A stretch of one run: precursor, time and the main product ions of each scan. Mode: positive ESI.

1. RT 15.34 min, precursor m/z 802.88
#Product m/z,intensity
760.95,100
519.37,86
454.07,82
471.28,54
787.82,51
771.21,50
701.56,45
784.92,43
766.90,42
756.17,35
477.07,31
734.72,27
746.38,25
794.66,25
738.10,24
687.07,19
518.01,13

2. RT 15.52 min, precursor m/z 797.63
#Product m/z,intensity
683.71,100
797.99,62
734.43,36
284.57,35
769.87,29
646.61,27
684.99,24
785.55,20
518.70,15
676.82,14
679.06,8
503.66,6

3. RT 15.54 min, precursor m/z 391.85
#Product m/z,intensity
148.84,100
278.64,89
166.67,48
260.34,36
112.46,4
278.02,3
162.68,3
259.42,3
165.97,2
258.77,2
167.74,2
392.04,2
180.68,1
279.57,1

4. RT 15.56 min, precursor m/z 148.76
#Product m/z,intensity
116.53,100
134.45,29
148.68,22
130.77,8
114.23,6
72.88,4
129.56,3
80.17,3
105.39,3
41.62,3
112.63,2
102.00,1

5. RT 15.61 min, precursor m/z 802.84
#Product m/z,intensity
253.23,100
675.72,69
780.36,57
611.74,43
532.93,41
792.98,16
770.39,14
729.03,10
739.01,8
689.56,7

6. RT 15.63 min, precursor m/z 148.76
#Product m/z,intensity
116.57,100
134.41,30
148.91,12
115.81,8
130.70,3
58.75,3
92.63,3
146.57,2
72.90,2
129.71,1
102.57,1
143.92,1

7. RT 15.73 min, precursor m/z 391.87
#Product m/z,intensity
278.67,100
148.88,97
166.69,58
260.42,37
278.05,11
259.15,7
180.59,5
112.55,3
162.90,3
279.61,3
277.05,2
167.58,2
149.92,2
165.94,1
120.76,1
258.04,1

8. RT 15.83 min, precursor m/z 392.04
#Product m/z,intensity
148.87,100
278.64,92
166.68,48
259.89,24
260.58,21
279.69,13
149.81,8
258.47,5
167.69,4
112.75,3
257.57,3
180.63,2
162.68,2
111.97,2

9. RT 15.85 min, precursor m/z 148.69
#Product m/z,intensity
116.52,100
134.40,45
148.63,22
104.70,9
126.24,4
130.59,3
72.59,3
129.80,2
92.55,2
126.96,2
115.63,2
119.73,2
136.52,2
84.67,1

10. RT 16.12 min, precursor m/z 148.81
#Product m/z,intensity
116.54,100
134.42,28
148.76,15
106.61,7
102.56,5
112.79,3
72.63,3
104.64,3
133.50,3
129.78,2
130.71,2

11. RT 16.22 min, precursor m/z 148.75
#Product m/z,intensity
116.47,100
148.82,30
134.47,23
72.62,4
129.70,4
130.75,4
133.80,2
101.39,1

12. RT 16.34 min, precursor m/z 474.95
#Product m/z,intensity
334.56,100
380.16,91
351.90,82
352.52,71
362.74,64
474.85,48
394.29,42
365.66,37
366.39,35
348.38,24
378.39,18
350.19,16
316.68,14
333.88,13
392.82,8
428.78,8
370.11,6
343.69,6
460.01,6
250.56,6
375.66,5
470.13,4
268.32,4
269.38,4
419.19,4
346.91,3
363.77,3
464.84,3

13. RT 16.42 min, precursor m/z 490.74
#Product m/z,intensity
378.72,100
266.58,65
298.26,13
377.77,11
347.62,10
410.33,9
472.52,8
446.02,7
406.78,6
280.27,6
265.64,6
480.29,6
284.25,6
470.44,6
382.08,5
456.39,4
364.54,4
248.71,4
363.08,4
352.50,4
279.03,2
444.60,2

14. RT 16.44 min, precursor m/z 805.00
#Product m/z,intensity
414.05,100
412.93,84
805.15,7
789.29,4
785.78,3
404.48,3
397.66,2
681.75,2
460.47,2
236.89,1
300.52,1
787.09,1

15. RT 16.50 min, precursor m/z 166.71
#Product m/z,intensity
119.88,100
152.38,96
148.77,79
134.54,70
133.55,59
94.65,10
131.64,9
166.66,9
121.23,8
138.85,4
151.28,4
162.60,3

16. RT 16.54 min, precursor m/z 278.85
#Product m/z,intensity
204.52,100
148.91,74
166.64,66
278.68,14
180.64,12
222.67,11
202.68,9
251.68,7
225.65,6
238.26,6
150.78,4
175.29,4
219.03,4
201.12,4
266.15,3
232.71,3
115.65,3
122.57,3
214.69,3
162.67,2
260.57,2

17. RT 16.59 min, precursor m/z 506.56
#Product m/z,intensity
506.95,100
489.13,73
441.25,72
487.70,58
416.55,58
424.57,53
401.48,48
461.45,40
426.11,38
482.76,32
430.11,32
459.74,29
451.12,22
420.77,20
491.96,19
372.08,16
333.71,16
374.77,15
469.94,10
376.34,9
443.79,6
411.55,6
492.58,4

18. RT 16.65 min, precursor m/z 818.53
#Product m/z,intensity
804.14,100
808.17,45
428.21,29
444.51,24
626.04,24
785.53,16
738.88,14
687.92,13
518.72,13
728.80,11
701.47,8

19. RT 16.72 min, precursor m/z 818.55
#Product m/z,intensity
790.55,100
733.49,50
789.57,47
809.78,42
632.94,35
780.65,25
622.13,9
797.97,8

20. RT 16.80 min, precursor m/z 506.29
#Product m/z,intensity
477.80,100
459.95,98
497.83,81
427.19,79
390.58,77
473.17,67
456.20,53
464.67,53
477.11,47
505.90,41
208.84,36
488.64,33
498.92,27
366.47,24
491.68,19
304.60,14
394.63,13

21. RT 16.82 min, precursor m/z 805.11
#Product m/z,intensity
413.96,100
412.94,79
805.34,19
748.01,16
577.30,11
665.23,11
612.16,8
672.77,7
316.63,6
622.63,5
580.09,5
743.24,3
788.69,2
693.12,1

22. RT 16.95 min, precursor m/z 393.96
#Product m/z,intensity
280.58,100
262.31,72
149.89,42
279.61,37
377.08,30
148.91,27
166.67,25
393.77,25
261.47,17
150.79,17
384.93,17
278.65,16
348.79,12
112.82,11
281.30,9
263.60,7
167.71,7
378.52,7
339.43,7
162.98,6
190.96,5
361.70,5
238.03,5
151.60,2
156.72,2
347.87,2

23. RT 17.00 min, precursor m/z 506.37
#Product m/z,intensity
506.60,100
327.23,51
350.02,38
386.67,32
427.06,21
460.68,20
382.82,20
490.11,18
280.61,17
262.49,16
246.41,16
410.87,13
426.39,12
444.74,11
463.29,11

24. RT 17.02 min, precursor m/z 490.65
#Product m/z,intensity
378.70,100
266.66,39
395.67,19
410.66,14
409.97,13
475.23,10
468.95,8
284.21,8
490.91,8
280.25,7
418.33,6
425.76,6
264.86,5
387.81,4
236.52,3
366.21,3
377.26,3
296.75,2
362.36,2
326.54,1

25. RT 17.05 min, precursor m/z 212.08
#Product m/z,intensity
196.04,100
149.85,86
149.17,71
200.62,61
179.98,47
166.09,45
140.96,37
153.65,29
154.68,29

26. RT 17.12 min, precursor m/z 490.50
#Product m/z,intensity
378.68,100
266.59,52
430.56,20
409.67,19
248.62,12
407.35,11
440.54,10
350.42,10
310.80,7
246.80,7
418.83,6
419.92,6
339.20,6
377.32,5
215.41,5
393.17,5
302.42,5
334.53,4
434.50,4
298.24,4
284.34,4
476.29,4
427.13,3
481.40,3
490.81,3
410.42,3
228.60,3
395.85,2

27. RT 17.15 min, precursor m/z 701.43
#Product m/z,intensity
701.10,100
678.43,85
663.64,74
372.09,49
644.17,39
590.39,38
450.35,37
643.27,33
685.05,28
612.37,16
427.87,15
579.52,14
247.50,11
607.33,11
351.78,4

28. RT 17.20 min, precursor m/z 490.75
#Product m/z,intensity
378.70,100
266.72,48
298.48,34
370.63,22
438.52,17
476.18,15
490.90,15
410.28,14
275.30,14
248.31,13
443.68,13
396.49,12
460.78,11
472.75,11
280.14,10
473.55,9
321.00,9
470.98,8
428.80,7
398.80,7
474.74,6
409.51,6
453.86,6
297.76,6
445.29,5
282.36,5
445.92,5
362.25,5

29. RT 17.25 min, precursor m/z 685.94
#Product m/z,intensity
429.77,100
428.70,86
430.70,50
359.34,41
360.53,41
374.85,33
358.17,31
686.02,23
238.43,14
667.78,13
342.43,13
356.76,13
355.69,12
564.49,12
312.31,11
285.86,11
372.43,10
563.71,10
613.79,9
371.45,9
354.62,7
474.86,7
445.96,7
488.66,5
340.70,4
638.79,4
317.51,4
388.88,3

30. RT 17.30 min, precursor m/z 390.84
#Product m/z,intensity
148.86,100
278.64,59
166.65,51
260.53,10
259.91,7
162.85,3
112.54,3
180.57,3
277.79,2
165.85,1

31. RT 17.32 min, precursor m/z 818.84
#Product m/z,intensity
761.19,100
659.50,94
817.14,91
794.98,88
675.99,64
761.92,64
689.84,44
550.09,43
427.69,42
755.08,36
803.94,33
724.05,29
672.60,27
707.19,27
787.79,5

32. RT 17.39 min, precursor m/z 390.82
#Product m/z,intensity
148.89,100
278.62,79
166.66,52
260.38,15
112.48,4
162.86,3
277.29,2
165.88,2
180.62,2
149.52,1
259.21,1

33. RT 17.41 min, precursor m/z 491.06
#Product m/z,intensity
378.62,100
266.53,42
410.05,37
265.44,17
409.06,13
490.81,11
396.69,8
296.91,8
474.47,8
229.05,7
364.27,6
257.75,6
464.03,6
395.76,6
302.82,5
463.28,5
311.82,5
293.87,4
411.29,4
410.69,4
280.69,3
352.87,3
472.82,2
407.33,2
374.76,2
442.84,2
460.26,2
387.04,1

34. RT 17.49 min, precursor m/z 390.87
#Product m/z,intensity
148.86,100
278.60,63
166.64,45
260.48,10
259.87,9
112.43,5
162.87,3
180.62,3
120.93,2
258.83,1
255.21,1
122.07,1

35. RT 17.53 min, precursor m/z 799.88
#Product m/z,intensity
692.58,100
717.45,79
756.92,49
658.34,41
524.94,34
788.94,15

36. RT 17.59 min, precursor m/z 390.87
#Product m/z,intensity
148.89,100
278.64,72
166.64,45
260.43,21
180.61,6
259.50,3
148.23,3
162.84,3
112.65,3
277.79,2
150.04,1
120.92,1
165.91,1
111.83,1

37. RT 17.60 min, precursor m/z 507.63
#Product m/z,intensity
492.42,100
314.91,79
458.47,64
445.05,63
286.82,57
390.99,57
395.66,48
361.68,46
474.87,46
479.42,42
319.70,35
434.60,29
461.50,29
446.03,26
478.42,24
350.72,23
386.84,22
278.38,19
353.08,16
346.13,15
507.81,14
308.46,12
367.69,11
397.70,6

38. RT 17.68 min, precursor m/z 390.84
#Product m/z,intensity
148.86,100
278.65,68
166.68,52
260.51,10
259.86,5
112.39,4
162.81,3
180.60,3
277.87,2
165.97,2
149.53,2
258.98,2
256.38,1

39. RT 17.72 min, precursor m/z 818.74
#Product m/z,intensity
484.58,100
655.55,42
732.62,37
750.84,37
805.08,36
367.14,33
800.44,33
636.84,25
761.10,24
810.92,19
586.24,14
427.78,13
774.24,12
802.30,9
712.32,7
818.80,3

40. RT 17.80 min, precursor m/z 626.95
#Product m/z,intensity
627.04,100
452.68,46
596.41,41
605.50,38
475.16,22
464.86,21
480.69,18
372.05,13
485.46,13
284.02,13
564.07,4

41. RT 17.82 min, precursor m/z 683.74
#Product m/z,intensity
428.72,100
358.47,29
372.40,19
354.77,11
357.78,10
325.22,5
460.64,4
340.74,3
264.68,3
556.64,3
386.36,2
284.40,2
488.40,2
459.38,2
222.72,2
250.61,2
298.76,2
385.75,2
413.03,1

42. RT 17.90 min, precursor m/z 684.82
#Product m/z,intensity
428.71,100
358.29,38
429.73,28
354.73,10
372.41,8
359.47,7
666.86,6
284.52,5
460.22,4
355.68,4
268.72,4
386.35,4
357.50,3
324.89,3
298.91,3
340.91,3
650.68,3
551.87,3
489.32,2
326.26,2
237.64,2
653.06,2
461.14,2
343.60,2
266.70,2
238.50,2
625.05,2
370.88,2

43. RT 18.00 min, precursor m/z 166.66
#Product m/z,intensity
119.86,100
148.57,94
152.40,86
166.54,83
133.82,56
134.58,46
106.63,32
132.89,22
121.07,11
80.51,9
123.03,5

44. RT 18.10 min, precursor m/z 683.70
#Product m/z,intensity
428.73,100
358.51,34
460.31,12
372.50,12
357.76,8
284.55,8
354.57,6
624.58,4
683.43,4
294.71,3
541.16,3
298.52,3
340.51,2
568.50,2
324.82,2
512.37,2
570.94,2
238.66,2
610.15,1
371.57,1
282.71,1
389.78,1
432.31,1
398.83,1
226.73,1
370.39,1
488.76,1
650.70,1

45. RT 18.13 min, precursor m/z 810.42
#Product m/z,intensity
792.92,100
721.31,52
496.13,49
749.32,48
810.17,41
281.93,27
400.72,22
603.11,22
698.81,19
738.00,14
598.87,13
755.22,9
396.99,9
584.28,7
569.04,6
764.91,4

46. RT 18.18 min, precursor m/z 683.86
#Product m/z,intensity
428.70,100
358.30,60
354.75,13
284.46,5
340.75,4
372.52,4
220.86,3
446.39,3
298.77,3
460.67,3
536.14,2
390.05,2
312.55,2
444.47,2
592.93,2
264.85,2
342.10,2
386.23,2
310.81,2
370.75,2
666.05,2
418.21,2
280.74,2
571.85,2
488.55,2
268.73,1
294.59,1
615.96,1

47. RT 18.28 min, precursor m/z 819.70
#Product m/z,intensity
797.87,100
508.00,57
790.38,56
625.23,46
772.26,46
762.10,38
734.27,38
598.28,31
656.89,31
427.65,28
656.00,28
765.24,27
563.31,25
691.06,22
807.52,22
428.58,21
820.04,17
530.96,11
756.25,4

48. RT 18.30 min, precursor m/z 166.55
#Product m/z,intensity
134.57,100
166.63,93
119.71,90
148.77,78
152.28,77
77.54,29
104.83,29
133.24,24
110.78,14
150.46,12
140.81,8

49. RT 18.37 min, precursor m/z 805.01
#Product m/z,intensity
412.99,100
413.99,59
805.03,6
505.75,5
773.69,5
623.08,5
740.31,3
768.02,3
301.68,3
687.92,3
414.69,2
608.70,1
800.15,1
742.38,1
442.89,1
741.21,1
730.16,1
552.43,1
242.24,1

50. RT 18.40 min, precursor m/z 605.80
#Product m/z,intensity
549.24,100
493.13,56
369.71,16
594.68,11
410.11,11
418.21,9
605.75,7
426.15,7
425.19,7
595.82,7
493.83,7
264.18,5
505.06,5
354.24,4
492.29,4
550.15,4
464.55,4
463.63,3
597.10,3
462.47,3
442.22,3
314.06,3
576.96,3
583.98,3
411.03,2
468.16,2
483.66,2
437.15,1

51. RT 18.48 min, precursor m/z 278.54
#Product m/z,intensity
148.82,100
166.79,63
201.63,59
232.46,58
278.76,43
204.35,36
264.38,17
263.22,17
162.87,15
206.64,14
250.72,14
260.72,13
180.44,13
259.93,10
214.89,5

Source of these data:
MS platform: LCQ Advantage
Sample: run type: medium control; treatment: untreated
Study: Biofilm inhibitor taurolithocholic acid alters colony morphology, specialized metabolism, and virulence of Pseudomonas aeruginosa
Repository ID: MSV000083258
